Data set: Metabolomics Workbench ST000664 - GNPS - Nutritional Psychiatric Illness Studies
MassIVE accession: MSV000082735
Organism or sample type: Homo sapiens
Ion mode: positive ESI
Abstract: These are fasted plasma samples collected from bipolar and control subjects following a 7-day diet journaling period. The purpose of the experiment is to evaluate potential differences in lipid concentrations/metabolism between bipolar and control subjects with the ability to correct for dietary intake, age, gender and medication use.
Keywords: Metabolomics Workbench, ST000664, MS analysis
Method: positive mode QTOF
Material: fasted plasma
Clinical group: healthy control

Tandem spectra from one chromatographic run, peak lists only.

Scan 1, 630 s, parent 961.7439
ABUNDANT (over 30%): 879.7364. LESS ABUNDANT (10 to 30%): 961.7488. LOW ABUNDANCE (up to 10%): 944.8091, 613.8884, 738.6530, 59.0630.

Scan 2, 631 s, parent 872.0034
ABUNDANT (over 30%): 577.5178, 563.5030, 574.5887, 537.4876, 572.5750, 575.5012, 599.5005, 854.8104, 573.4865, 574.4882. LESS ABUNDANT (10 to 30%): 597.4830, 576.4992, 598.4711, 589.5303.

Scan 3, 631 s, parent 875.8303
ABUNDANT (over 30%): 602.5179, 576.5023, 578.5171, 601.5147, 575.4991, 577.5140, 858.7578. LESS ABUNDANT (10 to 30%): 604.5338, 603.5333. LOW ABUNDANCE (up to 10%): 840.7463, 263.2370, 574.4896, 872.9771, 580.5343.

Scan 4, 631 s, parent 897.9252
ABUNDANT (over 30%): 578.5165, 576.5016, 602.5176, 575.5009, 577.5143, 601.5145, 600.6031, 598.5901. LESS ABUNDANT (10 to 30%): 604.5348, 600.5035, 880.7344, 552.4980, 598.4872, 897.9146.

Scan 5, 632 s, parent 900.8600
ABUNDANT (over 30%): 601.5132, 603.5285, 883.7679, 599.4990, 627.5314. LESS ABUNDANT (10 to 30%): 577.5165, 605.5439, 865.7610, 575.5016. LOW ABUNDANCE (up to 10%): 339.2896, 263.2372, 603.1235, 897.9111, 265.2529.

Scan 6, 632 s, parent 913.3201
ABUNDANT (over 30%): 913.3204, 609.8654. LESS ABUNDANT (10 to 30%): 610.8710, 608.8574, 611.8748, 894.8597, 612.8835. LOW ABUNDANCE (up to 10%): 591.5311, 592.5371, 895.8645, 613.8922, 906.7502, 614.6212, 264.2693.

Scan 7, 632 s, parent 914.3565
ABUNDANT (over 30%): 610.8715, 609.8654, 611.8793, 612.8823. LESS ABUNDANT (10 to 30%): 613.8928. LOW ABUNDANCE (up to 10%): 608.8602, 895.8606, 592.5370, 615.5314, 591.5318, 593.5436, 617.5504, 614.8922, 896.8468.

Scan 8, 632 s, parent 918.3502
ABUNDANT (over 30%): 613.8889, 918.3462. LESS ABUNDANT (10 to 30%): 614.8954, 612.8845. LOW ABUNDANCE (up to 10%): 611.8997.

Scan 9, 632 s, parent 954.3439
ABUNDANT (over 30%): 613.8917, 954.3579, 605.5286, 612.8864. LESS ABUNDANT (10 to 30%): 868.7534, 606.5414, 760.5825, 654.5477, 653.5332, 656.5609, 936.8140, 936.7822, 655.5663, 607.5521.

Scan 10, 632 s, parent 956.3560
ABUNDANT (over 30%): 956.3567. LOW ABUNDANCE (up to 10%): 100.1131, 939.8947, 953.7783, 603.5375, 59.0637, 953.7006, 939.8057, 938.8825, 602.5236, 762.5866, 673.5013.

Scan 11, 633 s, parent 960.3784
ABUNDANT (over 30%): 960.3850. LESS ABUNDANT (10 to 30%): 737.6468. LOW ABUNDANCE (up to 10%): 943.7905, 673.5236, 59.0633, 645.5352, 925.7773, 88.0801, 617.4675, 645.5094, 589.5216, 175.0790, 673.5001, 441.3628.

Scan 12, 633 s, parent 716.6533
ABUNDANT (over 30%): 370.3551, 371.3589, 369.3512. LOW ABUNDANCE (up to 10%): 699.5975, 161.1332, 147.1169.
